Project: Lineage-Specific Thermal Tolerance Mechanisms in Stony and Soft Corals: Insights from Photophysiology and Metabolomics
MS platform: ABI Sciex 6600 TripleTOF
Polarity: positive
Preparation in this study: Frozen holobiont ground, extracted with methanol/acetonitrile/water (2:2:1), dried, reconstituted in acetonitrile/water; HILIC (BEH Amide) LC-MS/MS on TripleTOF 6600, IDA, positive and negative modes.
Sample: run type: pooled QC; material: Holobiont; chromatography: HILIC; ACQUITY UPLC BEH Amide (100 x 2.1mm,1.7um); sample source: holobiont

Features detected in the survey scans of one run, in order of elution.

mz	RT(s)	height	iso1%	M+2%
218.118	222	1.3e6	-	-
209.084	222	1.1e6	-	-
160.037	222	2.6e6	-	-
196.108	222	1.4e6	-	-
397.342	223	3.8e6	-	-
212.176	223	3.5e6	13	-
94.065	223	2.5e6	-	-
242.150	223	2.3e6	-	-
497.344	223	1.9e6	50	-
215.139	223	1.9e6	-	-
291.070	223	1.7e6	-	-
437.335	223	1.5e6	-	-
184.119	223	1.5e6	-	-
379.332	223	9.7e5	-	-
172.097	224	1.3e7	8	-
455.177	224	3.8e6	21	-
190.123	224	2.0e6	-	-
158.129	224	1.7e6	-	-
207.149	224	1.6e6	-	-
368.193	224	1.2e6	-	-
302.134	224	1.1e6	-	-
190.108	224	3.8e6	-	-
258.097	224	3.1e6	-	-
267.097	224	2.0e6	-	-
282.191	224	1.9e6	-	-
275.124	224	1.4e6	-	-
312.105	224	1.2e6	-	-
232.142	225	3.9e6	-	-
337.094	225	3.3e6	-	-
214.119	225	1.9e6	-	-
171.113	225	1.0e6	-	-
401.337	226	7.1e6	22	-
694.465	226	3.7e6	37	-
137.046	226	3.6e6	-	-
98.060	226	9.8e5	-	-
98.975	226	7.7e6	-	-
262.092	226	7.3e6	12	-
154.050	226	1.7e6	-	-
168.029	226	1.6e6	-	-
140.034	226	1.1e6	-	-
